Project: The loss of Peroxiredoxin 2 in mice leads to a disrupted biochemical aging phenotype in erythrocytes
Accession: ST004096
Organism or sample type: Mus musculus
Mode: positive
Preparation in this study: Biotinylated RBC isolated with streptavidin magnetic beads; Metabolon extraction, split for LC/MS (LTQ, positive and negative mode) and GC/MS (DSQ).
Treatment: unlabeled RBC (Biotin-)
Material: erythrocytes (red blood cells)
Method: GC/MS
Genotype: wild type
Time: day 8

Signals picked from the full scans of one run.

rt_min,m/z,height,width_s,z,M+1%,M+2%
14.72,120.1,3.4e6,1,-,-,-
14.72,159.2,3.3e6,1,-,-,-
14.72,79.1,3.3e6,1,-,-,-
14.72,109.1,3.2e6,1,1,16,-
14.72,91.1,3.1e6,1,-,-,-
14.72,161.2,2.8e6,1,-,-,-
14.72,143.1,2.8e6,1,-,-,-
14.72,247.3,2.6e6,1,1,24,9
14.72,135.1,2.6e6,1,-,-,-
14.72,67.1,2.5e6,1,-,-,-
14.72,255.3,2.4e6,1,1,23,10
14.72,160.2,2.4e6,1,-,-,-
14.72,83.1,2.4e6,1,1,11,22
14.72,458.4,2.2e6,1,1,43,9
14.72,213.2,2.2e6,1,-,-,-
14.72,117.1,2.0e6,1,-,-,-
14.72,123.1,1.9e6,2,-,-,-
14.72,163.2,1.8e6,2,-,-,-
14.72,146.2,1.7e6,1,-,-,-
14.72,132.2,1.7e6,2,-,-,-
14.72,149.2,1.7e6,2,-,-,-
14.72,327.3,1.6e6,2,-,-,-
14.72,173.2,1.6e6,1,-,-,-
14.72,217.2,1.5e6,1,-,-,-
14.72,144.1,1.5e6,1,-,-,-
14.72,94.2,1.5e6,1,-,-,-
14.72,118.1,1.4e6,1,-,-,-
14.72,275.3,1.4e6,2,1,19,7
14.72,157.1,1.4e6,1,-,-,-
14.72,326.4,1.4e6,1,-,-,-
14.72,106.1,1.4e6,1,-,-,-
14.72,203.2,1.4e6,1,-,-,-
14.72,158.2,1.3e6,1,-,-,-
14.72,111.1,1.3e6,2,-,-,-
14.72,134.2,1.3e6,2,-,-,-
14.72,443.4,1.2e6,1,1,37,10
14.72,215.2,1.2e6,1,-,-,-
14.72,199.2,1.2e6,1,-,-,-
14.72,122.1,1.1e6,2,-,-,-
14.72,77.1,1.1e6,2,-,-,-
14.72,148.1,1.1e6,2,-,-,-
14.72,233.3,1.1e6,1,1,26,26
14.72,219.3,1.1e6,2,-,-,-
14.72,127.2,1.0e6,2,-,-,-
14.72,175.2,1.0e6,1,-,-,-
14.72,162.2,1.0e6,2,-,-,-
14.72,189.2,1.0e6,2,-,-,-
14.72,108.1,9.5e5,2,-,-,-
14.72,201.2,9.5e5,2,-,-,-
14.72,214.3,9.1e5,1,-,-,-
14.72,56.2,9.1e5,2,-,-,-
14.72,177.2,9.0e5,1,-,-,-
14.72,137.2,8.8e5,2,-,-,-
14.72,155.1,8.6e5,1,-,-,-
14.72,92.1,8.4e5,1,-,-,-
14.72,171.2,8.4e5,1,-,-,-
14.72,185.2,8.3e5,1,-,-,-
14.72,115.1,8.3e5,1,-,-,-
14.72,142.2,8.2e5,1,-,-,-
14.72,193.2,8.1e5,2,-,-,-
14.72,191.2,7.9e5,2,-,-,-
14.72,116.1,7.5e5,1,-,-,-
14.72,82.1,7.4e5,2,-,-,-
14.72,301.4,7.3e5,1,-,-,-
14.72,80.1,7.0e5,2,-,-,-
14.72,259.3,6.8e5,1,-,-,-
14.72,70.1,6.7e5,2,-,-,-
14.72,187.2,6.6e5,1,-,-,-
14.72,229.2,6.2e5,1,-,-,-
14.72,174.2,6.2e5,1,-,-,-
14.72,169.2,6.0e5,1,-,-,-
14.72,274.3,6.0e5,2,-,-,-
14.72,78.2,6.0e5,2,-,-,-
14.72,367.3,5.9e5,1,-,-,-
14.72,227.2,5.9e5,1,-,-,-
14.72,246.3,5.8e5,2,-,-,-
14.72,228.2,5.7e5,1,-,-,-
14.72,104.2,5.2e5,1,-,-,-
14.72,273.3,5.2e5,1,-,-,-
14.72,195.2,5.1e5,1,-,-,-
14.72,141.2,4.8e5,1,-,-,-
14.72,366.8,4.8e5,2,-,-,-
14.72,101.1,4.7e5,1,-,-,-
14.72,216.3,4.7e5,1,-,-,-
14.72,200.2,4.6e5,1,-,-,-
14.72,197.2,4.5e5,1,-,-,-
14.72,340.5,4.5e5,2,-,-,-
14.72,179.2,4.5e5,2,-,-,-
14.72,172.2,4.4e5,2,-,-,-
14.72,156.2,4.3e5,2,-,-,-
14.72,186.2,4.3e5,2,-,-,-
14.72,53.1,4.2e5,1,-,-,-
14.72,352.5,4.0e5,2,-,-,-
14.72,283.2,4.0e5,1,1,27,27
14.72,196.2,3.9e5,1,-,-,-
14.72,181.2,3.9e5,1,-,-,-
14.72,231.3,3.8e5,2,-,-,-
14.72,183.2,3.5e5,1,-,-,-
14.72,313.3,3.5e5,1,-,-,-
14.72,366.2,3.5e5,2,-,-,-
